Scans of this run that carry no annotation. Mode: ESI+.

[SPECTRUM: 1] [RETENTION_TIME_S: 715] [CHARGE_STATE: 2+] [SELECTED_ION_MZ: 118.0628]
                  m/z    Relative intensity
-------------------------------------------
              101.060                   100
               55.055                    49
               56.050                    35
              100.076                    33
               83.050                    18
               59.050                    12
               82.066                     4

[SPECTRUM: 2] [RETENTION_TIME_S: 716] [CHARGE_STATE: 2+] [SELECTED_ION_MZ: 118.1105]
                  m/z    Relative intensity
-------------------------------------------
              101.060                   100
               55.055                    53
               56.050                    39
              100.076                    30
               83.050                    19
               59.050                    15

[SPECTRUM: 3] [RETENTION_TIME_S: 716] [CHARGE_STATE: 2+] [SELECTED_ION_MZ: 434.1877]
                  m/z    Relative intensity
-------------------------------------------
              434.189                   100
               72.082                     8
              169.097                     7
              127.087                     6
              323.157                     5
               84.082                     4
              416.180                     4
              201.069                     3
               70.066                     3
               74.007                     3
               99.056                     3
              392.178                     3
              112.040                     2
              112.112                     2

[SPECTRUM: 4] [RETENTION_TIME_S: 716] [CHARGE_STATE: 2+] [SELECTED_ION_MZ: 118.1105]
                  m/z    Relative intensity
-------------------------------------------
              101.060                   100
               55.055                    42
               56.050                    34
              100.076                    34
               83.050                    17
               59.050                    11

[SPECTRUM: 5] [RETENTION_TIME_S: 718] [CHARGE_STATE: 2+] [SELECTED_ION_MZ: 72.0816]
                  m/z    Relative intensity
-------------------------------------------
               72.082                   100
               55.055                     1

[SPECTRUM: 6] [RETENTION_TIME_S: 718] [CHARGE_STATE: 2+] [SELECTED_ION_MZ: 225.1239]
                  m/z    Relative intensity
-------------------------------------------
               84.082                   100
              225.124                    80
              130.087                    74
               96.045                    28
               56.050                     5
               67.055                     5

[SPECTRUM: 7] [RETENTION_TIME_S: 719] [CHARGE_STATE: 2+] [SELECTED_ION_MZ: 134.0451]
                  m/z    Relative intensity
-------------------------------------------
               74.024                   100
               88.040                    70
              116.034                    12
               98.061                    12
              116.071                    11
              134.045                    10
               69.034                    10

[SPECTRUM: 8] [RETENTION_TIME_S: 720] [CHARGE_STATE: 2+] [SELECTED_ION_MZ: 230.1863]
                  m/z    Relative intensity
-------------------------------------------
              230.186                   100
              100.076                    62
               72.045                     6
              114.092                     5
              213.160                     4
               72.082                     3
               58.066                     3

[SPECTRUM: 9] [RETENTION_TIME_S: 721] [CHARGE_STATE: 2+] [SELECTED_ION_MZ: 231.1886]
                  m/z    Relative intensity
-------------------------------------------
              231.190                   100
              100.076                    32
              101.080                    23
              214.163                     4
               72.045                     4
              115.095                     3
              114.092                     2
               58.066                     2
               72.082                     1

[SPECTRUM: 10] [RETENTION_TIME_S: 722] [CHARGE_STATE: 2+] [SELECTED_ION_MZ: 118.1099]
                  m/z    Relative intensity
-------------------------------------------
              101.060                   100
               55.055                    59
               56.050                    46
              100.076                    35
               83.050                    17
               59.050                    15

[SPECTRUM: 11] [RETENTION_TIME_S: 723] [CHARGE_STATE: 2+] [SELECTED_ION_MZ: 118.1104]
                  m/z    Relative intensity
-------------------------------------------
              101.060                   100
               55.055                    39
              100.076                    33
               56.050                    32
               83.050                    16
               59.050                    10

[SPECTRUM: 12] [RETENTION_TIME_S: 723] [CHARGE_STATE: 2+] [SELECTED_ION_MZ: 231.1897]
                  m/z    Relative intensity
-------------------------------------------
              231.190                   100
              100.076                    31
              101.080                    24
              214.163                     4
               72.045                     3
              114.092                     2
              115.095                     2
               72.082                     2
               58.066                     1

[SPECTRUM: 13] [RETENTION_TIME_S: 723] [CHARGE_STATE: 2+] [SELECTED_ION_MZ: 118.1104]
                  m/z    Relative intensity
-------------------------------------------
              101.060                   100
               55.055                    54
               56.050                    39
              100.076                    34
               83.050                    18
               59.050                    13

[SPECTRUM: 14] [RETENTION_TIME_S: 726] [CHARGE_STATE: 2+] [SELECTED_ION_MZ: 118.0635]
                  m/z    Relative intensity
-------------------------------------------
              101.060                   100
               55.055                    51
               56.050                    35
              100.076                    34
               83.050                    18
               59.050                    12

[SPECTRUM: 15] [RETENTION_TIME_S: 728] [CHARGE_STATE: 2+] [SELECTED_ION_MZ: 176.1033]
                  m/z    Relative intensity
-------------------------------------------
              159.077                   100
               70.066                    66
              113.071                    29
              115.087                    11
              176.106                     7
              114.056                     6
              116.071                     4

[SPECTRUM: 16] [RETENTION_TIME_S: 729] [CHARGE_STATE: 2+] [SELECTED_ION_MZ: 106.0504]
                  m/z    Relative intensity
-------------------------------------------
               60.045                   100
               88.040                    15
              106.051                     5

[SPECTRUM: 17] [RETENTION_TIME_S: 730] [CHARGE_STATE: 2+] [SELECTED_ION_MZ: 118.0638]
                  m/z    Relative intensity
-------------------------------------------
              101.060                   100
               55.055                    60
               56.050                    41
              100.076                    34
               83.050                    20
               59.050                    15
               72.082                     4

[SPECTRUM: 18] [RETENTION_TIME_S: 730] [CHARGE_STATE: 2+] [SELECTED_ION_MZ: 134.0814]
                  m/z    Relative intensity
-------------------------------------------
               71.050                   100
              134.081                    38
               74.024                    29
               88.040                    20
              117.055                    13
               88.076                     7
               99.045                     7
              116.071                     5

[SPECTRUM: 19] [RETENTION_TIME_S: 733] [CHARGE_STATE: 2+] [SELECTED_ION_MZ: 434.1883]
                  m/z    Relative intensity
-------------------------------------------
              434.189                   100
               72.082                     8
              169.097                     6
              127.087                     5
               84.081                     4
              323.157                     4
              201.069                     4
              416.179                     3
               70.066                     3
              392.181                     3
               74.007                     2
               99.056                     2
              112.113                     2
               76.023                     2

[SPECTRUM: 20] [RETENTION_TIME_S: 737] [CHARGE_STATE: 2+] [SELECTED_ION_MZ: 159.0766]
                  m/z    Relative intensity
-------------------------------------------
               70.066                   100
              113.071                    63
              159.077                    30
              114.055                    13
              115.087                     8

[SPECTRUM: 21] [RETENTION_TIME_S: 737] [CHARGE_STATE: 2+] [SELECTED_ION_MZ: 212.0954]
                  m/z    Relative intensity
-------------------------------------------
              212.095                   100
               58.066                     5
               72.082                     4
               90.092                     3
              123.011                     3
               88.076                     3
               96.045                     2
              168.069                     1
               59.050                     1
               70.066                     1
              166.050                     1

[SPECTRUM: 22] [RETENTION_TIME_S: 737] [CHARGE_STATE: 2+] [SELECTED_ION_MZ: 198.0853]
                  m/z    Relative intensity
-------------------------------------------
              198.085                   100
              153.064                    27
              138.053                    25
              181.059                    24
              155.079                    12
              153.352                     2
              137.069                     2
              181.195                     1
               87.453                     1
               87.402                     1
               79.991                     1
               80.087                     1
               79.892                     1
               80.037                     1

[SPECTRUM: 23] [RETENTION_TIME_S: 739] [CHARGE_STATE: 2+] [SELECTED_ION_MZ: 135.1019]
                  m/z    Relative intensity
-------------------------------------------
               72.053                   100
               59.050                    81
               73.066                    80
               71.050                    30
               86.363                    25
              133.112                    21
              107.879                    21
              128.848                    20
              100.982                    20
              100.625                    19
               58.935                    18
               80.072                    18
               87.340                    18
               73.386                    18

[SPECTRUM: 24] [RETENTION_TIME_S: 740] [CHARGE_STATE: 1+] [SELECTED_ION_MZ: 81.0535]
                  m/z    Relative intensity
-------------------------------------------
               81.054                   100
               54.043                     1

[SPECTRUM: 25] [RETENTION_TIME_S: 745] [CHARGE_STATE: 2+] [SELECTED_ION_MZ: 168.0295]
                  m/z    Relative intensity
-------------------------------------------
              168.029                   100
              140.034                    48
               94.029                    24
              122.024                     4
               66.035                     4
               56.050                     2

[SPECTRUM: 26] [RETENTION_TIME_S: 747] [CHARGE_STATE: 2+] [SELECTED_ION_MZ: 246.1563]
                  m/z    Relative intensity
-------------------------------------------
              246.156                   100
               70.066                    30
              175.119                    16
              229.130                     9
              114.067                     6
               60.057                     5
              158.092                     5
              187.108                     3
              116.071                     3
              112.087                     3
              186.124                     2
              229.083                     2
               72.082                     2
              211.120                     2

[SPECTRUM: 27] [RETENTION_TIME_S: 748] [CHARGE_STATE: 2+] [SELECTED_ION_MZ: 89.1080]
                  m/z    Relative intensity
-------------------------------------------
               72.082                   100

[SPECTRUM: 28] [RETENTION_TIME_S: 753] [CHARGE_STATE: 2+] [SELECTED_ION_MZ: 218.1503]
                  m/z    Relative intensity
-------------------------------------------
               84.081                   100
              218.150                    72
              129.103                    59
              147.113                    57
              130.087                    21
              201.123                    11
              200.140                     9
              101.108                     6

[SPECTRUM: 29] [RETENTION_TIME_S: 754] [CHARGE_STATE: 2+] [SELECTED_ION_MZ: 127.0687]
                  m/z    Relative intensity
-------------------------------------------
               96.045                   100
              127.068                    56
               70.066                    55
              194.081                    49
              193.097                    40
              176.071                    13
               95.037                    12
              113.072                    10
              122.060                     5
              148.076                     5
              106.058                     5
              116.071                     4

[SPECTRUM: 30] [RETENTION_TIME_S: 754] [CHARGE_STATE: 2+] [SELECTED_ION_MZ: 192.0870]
                  m/z    Relative intensity
-------------------------------------------
              192.087                   100
              112.040                    72
              111.044                    55
              156.066                    30
              174.076                    27
              146.027                    23
              139.039                    16
               60.045                    15
               65.039                    14
               93.034                    13
              138.055                    10
              149.067                     8
              157.050                     7
               83.050                     7

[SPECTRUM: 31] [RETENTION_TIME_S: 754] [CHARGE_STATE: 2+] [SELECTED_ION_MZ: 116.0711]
                  m/z    Relative intensity
-------------------------------------------
               98.061                   100
               70.066                    96
              116.071                    54
               56.050                    48
               55.019                    48
               79.239                     6
               86.549                     6
               99.045                     5
              118.362                     5
               82.861                     4
               54.124                     4
               82.795                     4
               75.981                     4
               90.664                     4

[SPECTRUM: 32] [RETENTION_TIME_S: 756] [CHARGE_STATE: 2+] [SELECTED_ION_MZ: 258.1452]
                  m/z    Relative intensity
-------------------------------------------
              258.145                   100
              241.118                    39
               84.081                    29
               84.045                    23
              223.108                    16
              129.103                    13
              195.113                     7
               67.055                     5
              240.135                     4
              112.076                     3
              222.125                     3
               56.050                     2
              139.051                     2
               97.040                     2

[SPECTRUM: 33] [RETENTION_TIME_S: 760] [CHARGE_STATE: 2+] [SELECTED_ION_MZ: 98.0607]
                  m/z    Relative intensity
-------------------------------------------
               55.019                   100
               98.061                    54
               70.066                    29
               56.966                    20
               80.513                     4
               70.956                     4
               73.943                     4

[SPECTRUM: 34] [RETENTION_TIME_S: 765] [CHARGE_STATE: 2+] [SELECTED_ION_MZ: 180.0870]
                  m/z    Relative intensity
-------------------------------------------
              162.076                   100
              180.087                    41
              144.066                    38
              117.055                    23
              134.081                    22
               56.966                    17
               69.035                    13
               97.029                    12
               98.061                    12
               96.045                     8
               99.045                     5
               97.992                     5

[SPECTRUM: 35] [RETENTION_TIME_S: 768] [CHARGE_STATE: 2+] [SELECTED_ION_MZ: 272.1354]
                  m/z    Relative intensity
-------------------------------------------
              272.135                   100
              213.087                    27
              195.077                    12
              125.071                    10
              153.066                     9
               71.050                     6
              110.061                     6
               70.066                     6
               98.061                     5
              255.109                     5
               82.066                     4
              212.104                     2
               60.056                     2
               80.311                     1

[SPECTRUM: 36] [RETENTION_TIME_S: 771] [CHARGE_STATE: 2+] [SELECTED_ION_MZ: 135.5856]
                  m/z    Relative intensity
-------------------------------------------
               94.042                   100
              113.057                    50
               99.092                    32
              132.072                    23
               56.050                    20
               73.077                     9
               66.047                     8

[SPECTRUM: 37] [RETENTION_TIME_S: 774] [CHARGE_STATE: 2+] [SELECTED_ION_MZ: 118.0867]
                  m/z    Relative intensity
-------------------------------------------
              101.060                   100
               55.055                    63
              118.087                    55
              100.076                    53
               56.050                    39
               83.050                    17
               82.066                    15
               72.082                    14
               59.050                    12

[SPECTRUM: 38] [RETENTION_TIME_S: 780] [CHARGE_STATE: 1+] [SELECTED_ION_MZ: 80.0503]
                  m/z    Relative intensity
-------------------------------------------
               80.050                   100
               53.039                     2

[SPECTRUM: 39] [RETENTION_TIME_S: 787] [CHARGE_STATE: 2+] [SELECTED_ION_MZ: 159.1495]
                  m/z    Relative intensity
-------------------------------------------
              142.123                   100
               72.082                    46
              159.149                    42
               71.050                     6
              100.076                     5
               70.066                     5

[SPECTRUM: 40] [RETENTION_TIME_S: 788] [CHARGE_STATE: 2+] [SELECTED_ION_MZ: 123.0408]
                  m/z    Relative intensity
-------------------------------------------
              100.025                   100
              118.036                    32
               82.015                    26
               79.795                    14
               83.381                    12
               79.800                    10
              106.074                    10
               83.342                     9
               95.704                     9
               79.777                     9
               80.050                     8
              107.878                     8
               87.259                     8
               83.387                     8

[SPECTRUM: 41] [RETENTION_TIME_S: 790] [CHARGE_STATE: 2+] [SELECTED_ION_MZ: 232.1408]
                  m/z    Relative intensity
-------------------------------------------
              232.141                   100
               70.066                    28
              215.114                    10
              158.093                     8
              100.051                     5
              173.093                     5
              175.119                     5
              116.071                     4
               60.056                     4
              172.109                     4
              112.087                     3
              198.087                     3
              115.087                     2
               72.082                     1

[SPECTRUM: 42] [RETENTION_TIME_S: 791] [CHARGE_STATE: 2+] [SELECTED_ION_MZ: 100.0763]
                  m/z    Relative intensity
-------------------------------------------
              100.076                   100
               56.050                    15
               82.066                     4
               55.055                     2
               72.082                     2
               83.086                     1
               73.915                     1
               80.484                     1
               77.095                     1

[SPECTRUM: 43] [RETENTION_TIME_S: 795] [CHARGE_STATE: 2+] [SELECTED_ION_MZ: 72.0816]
                  m/z    Relative intensity
-------------------------------------------
               72.082                   100
               55.055                     1

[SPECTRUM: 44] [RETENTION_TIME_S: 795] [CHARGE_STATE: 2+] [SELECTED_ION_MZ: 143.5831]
                  m/z    Relative intensity
-------------------------------------------
               94.042                   100
              121.054                    73
              115.087                    29
              148.067                    28
               89.072                    17
              147.059                     9
               72.045                     7
               66.047                     7

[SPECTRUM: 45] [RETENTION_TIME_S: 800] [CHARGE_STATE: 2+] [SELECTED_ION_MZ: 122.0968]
                  m/z    Relative intensity
-------------------------------------------
              105.070                   100
              122.097                     5
               79.055                     5

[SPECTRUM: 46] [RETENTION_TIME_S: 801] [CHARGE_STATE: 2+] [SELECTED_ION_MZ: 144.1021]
                  m/z    Relative intensity
-------------------------------------------
              144.102                   100
              126.092                    13
               82.066                    11
               94.042                     6
               98.060                     5
              108.081                     5
              121.556                     5
               81.071                     5
               95.045                     4
              109.065                     4
               79.055                     2
               88.030                     2
               73.965                     2
               80.050                     1

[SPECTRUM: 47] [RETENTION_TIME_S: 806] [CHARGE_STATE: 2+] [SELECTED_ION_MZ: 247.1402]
                  m/z    Relative intensity
-------------------------------------------
              247.140                   100
               70.066                    57
              116.071                    17
              132.077                    12
              133.097                    10
              159.077                     8
              158.092                     7
              229.130                     6
              115.087                     5
              202.119                     5
              114.066                     3
              230.157                     3
               72.082                     3

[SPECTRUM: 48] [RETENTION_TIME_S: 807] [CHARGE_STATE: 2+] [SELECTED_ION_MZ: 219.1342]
                  m/z    Relative intensity
-------------------------------------------
               84.081                   100
              130.087                    80
              219.134                    54
               70.066                    12
              173.129                     6
              202.108                     6
               72.081                     6

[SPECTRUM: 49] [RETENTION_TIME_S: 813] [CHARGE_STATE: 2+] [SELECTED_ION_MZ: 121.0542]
                  m/z    Relative intensity
-------------------------------------------
               94.042                   100
               89.072                    21
               66.047                    21
              115.087                    16
               72.045                    13
               65.039                     9
               73.041                     6
               88.064                     6
              117.049                     5

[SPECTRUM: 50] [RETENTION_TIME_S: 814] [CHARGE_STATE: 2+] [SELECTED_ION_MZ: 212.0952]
                  m/z    Relative intensity
-------------------------------------------
              212.095                   100
               58.066                     5
               72.082                     4
               90.092                     3
              123.011                     3
               88.076                     2
              168.069                     1
               59.050                     1
               70.066                     1

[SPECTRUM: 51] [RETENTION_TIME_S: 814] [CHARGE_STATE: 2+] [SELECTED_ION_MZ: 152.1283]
                  m/z    Relative intensity
-------------------------------------------
               59.050                   100
              117.091                    15
               73.066                    12
              135.102                    12
              134.060                     7

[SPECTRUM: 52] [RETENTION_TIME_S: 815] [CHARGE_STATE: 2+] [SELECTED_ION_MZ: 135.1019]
                  m/z    Relative intensity
-------------------------------------------
               73.066                   100
               59.050                    95
               94.042                    36
               77.283                    34
               89.061                    33
               80.676                    32
               80.682                    31
               74.094                    28
              154.929                    26
               80.713                    25
               88.189                    25
               77.289                    24
              107.873                    23
              106.701                    23

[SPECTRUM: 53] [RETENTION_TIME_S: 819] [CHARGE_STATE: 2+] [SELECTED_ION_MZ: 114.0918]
                  m/z    Relative intensity
-------------------------------------------
              114.092                   100
               79.055                     8
               69.071                     6
               96.081                     5
               77.938                     2
               74.012                     2
               80.583                     1
               88.203                     1
               70.693                     1
               77.299                     1
               80.694                     1
               77.332                     1
               74.110                     1
               77.190                     1

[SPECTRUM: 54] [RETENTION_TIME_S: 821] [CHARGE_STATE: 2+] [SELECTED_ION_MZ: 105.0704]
                  m/z    Relative intensity
-------------------------------------------
              105.070                   100
               79.055                    23
              103.055                    17
               95.050                     9
               53.039                     5
               77.039                     4
               80.064                     2
               87.366                     2
               77.944                     2
               96.136                     1
               86.366                     1
               80.069                     1
               83.663                     1
               76.578                     1

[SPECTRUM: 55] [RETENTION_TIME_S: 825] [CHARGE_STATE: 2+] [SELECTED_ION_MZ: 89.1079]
                  m/z    Relative intensity
-------------------------------------------
               72.082                   100

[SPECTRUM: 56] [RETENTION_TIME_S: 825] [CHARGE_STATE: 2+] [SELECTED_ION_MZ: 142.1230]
                  m/z    Relative intensity
-------------------------------------------
              142.123                   100
               86.097                    59
               69.071                    26
               86.061                    18
               74.061                    15
               57.035                     5
               79.630                     5
               95.586                     4
              138.568                     4
               77.945                     4
               95.621                     3
               83.291                     3
               79.622                     3
               79.691                     3

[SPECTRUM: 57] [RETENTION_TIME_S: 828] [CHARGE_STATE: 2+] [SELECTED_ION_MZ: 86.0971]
                  m/z    Relative intensity
-------------------------------------------
               86.097                   100
               69.071                     8
               73.338                     2
               69.852                     1
               73.885                     1
               67.567                     1
               64.419                     1
               69.959                     1
               54.131                     1

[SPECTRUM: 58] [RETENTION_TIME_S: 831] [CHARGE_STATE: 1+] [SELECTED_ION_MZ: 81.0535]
                  m/z    Relative intensity
-------------------------------------------
               81.054                   100
               54.043                     1
               74.049                     1
               74.053                     1

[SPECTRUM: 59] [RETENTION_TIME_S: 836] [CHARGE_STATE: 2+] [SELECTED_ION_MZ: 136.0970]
                  m/z    Relative intensity
-------------------------------------------
              136.097                   100
              118.087                    36
              100.076                    28
               83.050                    26
               55.055                    25
               60.045                    17
              101.061                    16
               57.035                    15
               56.051                    14
               82.066                    13
              107.880                     5
               71.148                     5
               94.042                     5
               92.370                     5

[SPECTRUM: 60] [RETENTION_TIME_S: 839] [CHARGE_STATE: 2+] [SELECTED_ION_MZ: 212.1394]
                  m/z    Relative intensity
-------------------------------------------
              195.113                   100
              212.138                    36
               70.066                    23
               58.066                    16
               98.061                    14
              125.071                    11
               72.082                    11
              123.011                    10
               90.092                     8
              167.118                     6
               88.076                     4

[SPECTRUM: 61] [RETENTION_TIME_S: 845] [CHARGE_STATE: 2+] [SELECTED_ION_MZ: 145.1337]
                  m/z    Relative intensity
-------------------------------------------
              128.107                   100
               72.082                    53
              145.134                    32
               86.061                     9

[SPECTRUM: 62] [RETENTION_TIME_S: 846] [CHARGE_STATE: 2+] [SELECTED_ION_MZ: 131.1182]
                  m/z    Relative intensity
-------------------------------------------
              114.092                   100

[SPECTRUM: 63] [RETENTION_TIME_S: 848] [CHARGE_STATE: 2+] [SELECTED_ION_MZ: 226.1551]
                  m/z    Relative intensity
-------------------------------------------
              226.155                   100
              209.129                    74
               70.066                    30
              125.071                    17
               84.081                     9
              154.074                     8

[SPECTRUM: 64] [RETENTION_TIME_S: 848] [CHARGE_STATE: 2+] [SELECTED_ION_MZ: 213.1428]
                  m/z    Relative intensity
-------------------------------------------
              196.116                   100
              213.143                    31
               70.066                    10
               71.069                     8
               98.061                     7
              168.122                     6
              126.075                     5
               99.064                     4
              125.071                     4

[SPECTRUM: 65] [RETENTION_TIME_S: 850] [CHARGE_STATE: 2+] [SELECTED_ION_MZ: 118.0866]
                  m/z    Relative intensity
-------------------------------------------
              118.087                   100
              101.060                    75
              100.076                    51
               72.082                    45
               55.055                    44
               56.050                    40
               82.066                    23
               59.050                    17
               83.050                    13
               77.940                     6
               80.636                     5
               71.050                     5
              107.877                     5
               80.649                     4

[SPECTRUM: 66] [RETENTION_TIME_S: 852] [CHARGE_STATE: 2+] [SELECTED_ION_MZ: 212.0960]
                  m/z    Relative intensity
-------------------------------------------
              195.113                   100
               70.066                    20
              212.095                    16
               98.061                    11
              125.071                    10
              167.118                     6

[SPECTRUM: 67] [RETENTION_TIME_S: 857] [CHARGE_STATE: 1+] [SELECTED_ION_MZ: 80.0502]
                  m/z    Relative intensity
-------------------------------------------
               80.050                   100
               53.039                     1

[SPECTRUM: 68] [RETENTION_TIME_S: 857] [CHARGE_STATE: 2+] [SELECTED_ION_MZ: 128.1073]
                  m/z    Relative intensity
-------------------------------------------
              128.107                   100
               86.061                    25
               72.082                    16
               57.034                    10
               74.061                     8
               55.055                     6
               82.066                     4
               79.906                     2
               79.923                     2
               96.220                     1
              131.602                     1
               73.385                     1
               91.463                     1
               54.126                     1

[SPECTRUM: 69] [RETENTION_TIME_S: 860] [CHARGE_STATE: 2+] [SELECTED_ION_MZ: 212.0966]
                  m/z    Relative intensity
-------------------------------------------
              195.113                   100
               70.066                    22
               98.061                    14
              125.071                    12
              167.118                     6
              212.095                     5

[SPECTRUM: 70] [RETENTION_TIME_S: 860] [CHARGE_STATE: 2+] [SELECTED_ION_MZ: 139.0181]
                  m/z    Relative intensity
-------------------------------------------
               56.966                   100
               80.336                    26
               76.928                    21
               96.216                    20
              154.452                    20
               76.939                    19
               80.305                    18
              121.773                    18
               73.754                    18
              132.414                    17
               83.947                    17
               80.296                    17
               73.759                    17
               86.352                    17

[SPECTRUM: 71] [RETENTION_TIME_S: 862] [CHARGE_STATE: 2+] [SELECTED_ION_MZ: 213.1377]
                  m/z    Relative intensity
-------------------------------------------
              196.116                   100
               70.066                    12
               71.069                     7
               98.061                     6
              126.075                     5
               99.064                     5
              125.071                     4

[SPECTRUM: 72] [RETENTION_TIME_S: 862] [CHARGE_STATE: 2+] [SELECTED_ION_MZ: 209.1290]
                  m/z    Relative intensity
-------------------------------------------
              209.129                   100
               70.066                    23
              125.071                    13
               84.082                     8
              154.074                     5
              181.134                     3
              153.066                     2
               98.061                     1
               67.055                     1

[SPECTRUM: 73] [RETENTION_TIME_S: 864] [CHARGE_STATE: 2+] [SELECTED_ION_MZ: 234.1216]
                  m/z    Relative intensity
-------------------------------------------
              234.122                   100
              102.067                    16
              217.107                     9
              144.993                     8
              107.883                     3
              107.875                     3
               96.226                     3
              121.784                     2
              182.760                     2
              184.478                     2
              132.623                     2
               73.516                     2
               70.697                     2
              105.267                     2

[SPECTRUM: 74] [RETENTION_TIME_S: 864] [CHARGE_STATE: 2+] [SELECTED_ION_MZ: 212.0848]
                  m/z    Relative intensity
-------------------------------------------
              195.113                   100
               70.066                    21
               98.061                    12
              125.071                    11
              167.118                     6

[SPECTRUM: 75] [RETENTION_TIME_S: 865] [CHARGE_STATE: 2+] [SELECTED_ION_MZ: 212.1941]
                  m/z    Relative intensity
-------------------------------------------
              195.113                   100
               70.066                    21
               98.061                    11
              125.071                    11
              167.118                     5

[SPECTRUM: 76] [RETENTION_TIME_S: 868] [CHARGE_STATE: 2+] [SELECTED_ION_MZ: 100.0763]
                  m/z    Relative intensity
-------------------------------------------
              100.076                   100
               56.050                    13
               82.066                     4
               55.055                     2
               72.082                     2
               58.931                     1
              107.868                     1
               96.012                     1

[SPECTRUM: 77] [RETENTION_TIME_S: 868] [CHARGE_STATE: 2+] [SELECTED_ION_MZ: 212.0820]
                  m/z    Relative intensity
-------------------------------------------
              195.113                   100
               70.066                    14
               98.061                     8
              125.071                     8
              167.118                     4

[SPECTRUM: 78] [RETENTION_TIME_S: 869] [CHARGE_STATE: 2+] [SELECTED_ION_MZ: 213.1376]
                  m/z    Relative intensity
-------------------------------------------
              196.117                   100
               70.066                    11
               71.069                     6
               98.061                     5
              126.075                     5
               99.064                     5
              125.071                     4
              168.122                     4

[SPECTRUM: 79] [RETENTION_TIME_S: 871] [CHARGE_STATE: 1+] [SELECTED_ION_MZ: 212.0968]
                  m/z    Relative intensity
-------------------------------------------
              195.113                   100
               70.066                     8
               98.061                     5
              125.071                     4

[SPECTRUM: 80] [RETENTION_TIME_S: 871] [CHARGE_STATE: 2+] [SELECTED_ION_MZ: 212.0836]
                  m/z    Relative intensity
-------------------------------------------
              195.113                   100
               70.066                    21
               98.061                    12
              125.071                    11
              167.118                     6

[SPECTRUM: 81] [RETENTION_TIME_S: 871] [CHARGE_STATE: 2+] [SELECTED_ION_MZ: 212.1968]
                  m/z    Relative intensity
-------------------------------------------
              195.113                   100
               70.066                    15
               98.061                     9
              125.071                     8
              167.118                     5

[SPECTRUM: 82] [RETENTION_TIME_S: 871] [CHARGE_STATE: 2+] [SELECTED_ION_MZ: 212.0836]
                  m/z    Relative intensity
-------------------------------------------
              195.113                   100
               70.066                    16
               98.061                    10
              125.071                     8
              167.118                     4

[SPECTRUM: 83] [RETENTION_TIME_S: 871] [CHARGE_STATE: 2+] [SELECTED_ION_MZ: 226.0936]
                  m/z    Relative intensity
-------------------------------------------
              209.129                   100
               70.066                    24
              125.071                    15
               84.082                     9
              154.074                     7

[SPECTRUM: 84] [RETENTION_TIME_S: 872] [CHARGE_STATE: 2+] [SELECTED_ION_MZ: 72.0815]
                  m/z    Relative intensity
-------------------------------------------
               72.082                   100
               77.942                     1
               73.970                     1
               73.942                     1
               84.135                     1
               77.124                     1
               55.055                     1
               65.496                     1
               68.142                     1
               65.381                     1

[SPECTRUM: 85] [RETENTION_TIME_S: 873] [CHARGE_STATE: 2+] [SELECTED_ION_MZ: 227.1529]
                  m/z    Relative intensity
-------------------------------------------
              210.132                   100
               70.066                    29
               71.069                    14
              126.075                    12
              125.071                    12
               84.081                     8
              155.077                     6
               85.085                     5
              154.073                     5

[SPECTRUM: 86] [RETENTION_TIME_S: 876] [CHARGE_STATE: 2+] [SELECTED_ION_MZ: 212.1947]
                  m/z    Relative intensity
-------------------------------------------
              195.113                   100
               70.066                    15
              125.071                     9
               98.061                     9
              167.118                     4

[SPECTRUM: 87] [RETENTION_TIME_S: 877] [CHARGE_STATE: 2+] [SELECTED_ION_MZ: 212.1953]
                  m/z    Relative intensity
-------------------------------------------
              195.113                   100
               70.066                    21
               98.061                    13
              125.071                    10
              167.118                     5

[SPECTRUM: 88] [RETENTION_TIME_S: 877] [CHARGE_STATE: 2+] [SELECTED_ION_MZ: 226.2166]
                  m/z    Relative intensity
-------------------------------------------
              209.129                   100
               70.066                    41
              125.071                    26
               84.081                    14
              154.074                    12

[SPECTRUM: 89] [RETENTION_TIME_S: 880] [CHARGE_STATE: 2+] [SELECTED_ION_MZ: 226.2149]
                  m/z    Relative intensity
-------------------------------------------
              209.129                   100
               70.066                    24
              125.071                    16
               84.081                    10
              154.074                     6

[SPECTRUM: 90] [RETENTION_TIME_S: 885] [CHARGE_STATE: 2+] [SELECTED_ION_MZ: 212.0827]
                  m/z    Relative intensity
-------------------------------------------
              195.113                   100
               70.066                    21
               98.061                    11
              125.071                    11
              167.118                     5

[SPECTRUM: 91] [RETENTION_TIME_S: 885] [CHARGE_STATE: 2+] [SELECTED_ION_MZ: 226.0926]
                  m/z    Relative intensity
-------------------------------------------
              209.129                   100
               70.066                    43
              125.071                    28
               84.082                    14
              154.074                    14

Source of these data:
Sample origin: Homo sapiens
Acquired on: Thermo Q Exactive HF hybrid Orbitrap
Preparation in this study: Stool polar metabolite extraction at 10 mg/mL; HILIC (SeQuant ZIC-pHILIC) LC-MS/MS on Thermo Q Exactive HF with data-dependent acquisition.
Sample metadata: material: feces; time: infancy; clinical group: not peanut allergic (tolerant); allergic infant: Tolerant infant; chromatography: HILIC; SeQuant ZIC-pHILIC (150 x 2.1 mm,5um)
Dataset: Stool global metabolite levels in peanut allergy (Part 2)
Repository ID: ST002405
